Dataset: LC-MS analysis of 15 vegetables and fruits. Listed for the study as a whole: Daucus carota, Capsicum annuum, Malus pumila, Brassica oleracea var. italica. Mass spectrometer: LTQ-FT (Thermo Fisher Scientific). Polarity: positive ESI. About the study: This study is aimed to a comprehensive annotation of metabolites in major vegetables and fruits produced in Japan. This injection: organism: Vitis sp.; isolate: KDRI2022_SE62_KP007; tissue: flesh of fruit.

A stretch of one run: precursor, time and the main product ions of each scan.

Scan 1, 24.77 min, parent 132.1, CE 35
strong (>30%): 85.9

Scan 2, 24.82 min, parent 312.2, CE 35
strong (>30%): 131.9
medium (5-30%): 293.6
weak (<5%): 302.9

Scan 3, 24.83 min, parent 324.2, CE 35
strong (>30%): 268.2
weak (<5%): 212.1

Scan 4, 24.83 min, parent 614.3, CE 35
strong (>30%): 305.7 306.4 331.3 421.8 434.3 439.0 444.2 485.4 548.9 595.9
medium (5-30%): 176.9 317.1 363.6 437.5 445.4 455.3 482.4 511.2 519.4 522.2 568.0 570.3

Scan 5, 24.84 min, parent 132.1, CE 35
strong (>30%): 85.9

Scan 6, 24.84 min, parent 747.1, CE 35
strong (>30%): 481.1 542.2 548.0 565.7 585.4 614.5 649.1 656.4 693.5 728.0 729.2
medium (5-30%): 560.4

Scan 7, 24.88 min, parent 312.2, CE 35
strong (>30%): 131.9
medium (5-30%): 294.1

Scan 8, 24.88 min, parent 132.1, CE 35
strong (>30%): 85.9

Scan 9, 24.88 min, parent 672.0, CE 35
strong (>30%): 305.3 480.3 481.3 540.2 611.1
medium (5-30%): 444.1 444.9 475.6 479.1 492.4 509.3 519.1 539.2 541.1 573.3 576.9 584.5 617.2 621.4 632.7 635.7 642.6

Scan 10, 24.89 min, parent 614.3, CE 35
strong (>30%): 447.1 481.8 502.1 530.3 568.2 587.6 590.1 596.0
medium (5-30%): 203.1 306.7 355.4 397.4 402.2 406.0 434.1 439.0 483.3 516.0 526.2 548.1

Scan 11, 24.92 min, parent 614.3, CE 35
strong (>30%): 466.9 482.9 523.8 605.2
medium (5-30%): 237.2 272.9 320.1 355.1 411.3 429.3 434.3 479.6 483.5 539.0 548.2 570.0 577.5 583.0 596.2
weak (<5%): 412.4

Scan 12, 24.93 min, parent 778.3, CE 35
strong (>30%): 306.9 364.8 610.2 628.1 760.2
medium (5-30%): 228.7 229.3 255.0 258.2 314.9 322.7 402.8 421.1 439.1 479.3 496.1 496.9 597.5 647.3 684.6 712.2 768.6

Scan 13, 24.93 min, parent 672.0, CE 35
strong (>30%): 387.1 419.4 437.3 479.3 481.2
medium (5-30%): 400.5 441.2 463.3 480.4 482.3 508.8 521.4 540.3 555.3 572.5 573.9 582.3 595.5 606.9 611.2 628.0 655.5

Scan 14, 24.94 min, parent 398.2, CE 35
strong (>30%): 132.0
weak (<5%): 380.1 381.2

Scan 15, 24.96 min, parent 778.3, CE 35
strong (>30%): 255.1 264.9 307.1 364.7 628.1
medium (5-30%): 246.4 286.9 288.8 322.8 365.7 421.0 438.9 461.3 495.9 610.4 646.8 688.1 691.7 706.7 760.2 761.3 778.0

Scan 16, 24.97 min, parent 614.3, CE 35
strong (>30%): 307.1 307.9 422.3 482.8 532.1 569.0 596.4
medium (5-30%): 217.9 271.8 346.0 423.1 434.8 465.0 485.3 486.2 501.5 548.0 583.8 614.1

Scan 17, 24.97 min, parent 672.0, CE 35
strong (>30%): 481.3
medium (5-30%): 209.0 264.6 287.0 331.1 389.2 421.1 466.0 479.5 480.5 482.5 491.6 509.7 519.3 522.6 523.2 543.4 606.5 610.1 611.3 626.4 637.3

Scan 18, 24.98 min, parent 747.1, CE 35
strong (>30%): 397.2 404.2 618.3 657.3 660.8 729.4
medium (5-30%): 411.1 438.6 496.1 612.8 616.3 643.2 656.3 691.8 714.9

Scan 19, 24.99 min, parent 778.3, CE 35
strong (>30%): 255.0 364.9 628.1
medium (5-30%): 229.1 264.7 286.8 296.8 306.7 314.7 322.8 347.1 402.6 421.4 438.3 479.0 496.1 496.7 610.2 614.0 717.0 742.2 760.1

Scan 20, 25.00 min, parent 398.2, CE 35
strong (>30%): 132.0
weak (<5%): 266.9 380.0

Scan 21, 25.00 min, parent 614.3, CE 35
strong (>30%): 307.3 333.4 356.2 476.0 482.9 485.5 497.7 595.8 597.3
medium (5-30%): 273.3 308.9 433.9 438.8 479.6 486.1 516.6 518.1 552.2

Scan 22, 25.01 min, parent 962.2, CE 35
strong (>30%): 781.5 917.9

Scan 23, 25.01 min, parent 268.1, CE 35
strong (>30%): 135.9

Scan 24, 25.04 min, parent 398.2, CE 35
strong (>30%): 131.9
weak (<5%): 267.1 379.4

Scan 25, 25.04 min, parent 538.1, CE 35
strong (>30%): 334.0 409.1
medium (5-30%): 231.1 306.0 520.1
weak (<5%): 317.1

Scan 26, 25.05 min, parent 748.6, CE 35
strong (>30%): 586.3 617.2 693.8 730.7 733.2
medium (5-30%): 275.0 556.2 651.4 712.1

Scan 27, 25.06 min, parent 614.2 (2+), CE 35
strong (>30%): 434.1 550.2 577.2 596.3
medium (5-30%): 200.1 303.1 307.3 321.2 387.1 415.6 433.2 467.6 482.2 494.1 508.9 512.0 532.3 567.9 570.1 585.5 597.4 744.4

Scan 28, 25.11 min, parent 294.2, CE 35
strong (>30%): 276.1
weak (<5%): 249.1

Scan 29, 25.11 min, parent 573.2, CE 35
strong (>30%): 411.2 453.2 537.1
medium (5-30%): 233.1 336.2 360.2 378.0 426.1 435.2 444.2 462.2 477.2 489.2 501.2 519.2 555.2
weak (<5%): 402.1 410.4 414.2 459.1 483.3 498.2

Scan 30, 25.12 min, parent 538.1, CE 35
strong (>30%): 334.0 409.1
medium (5-30%): 306.1 520.2
weak (<5%): 231.0 317.0
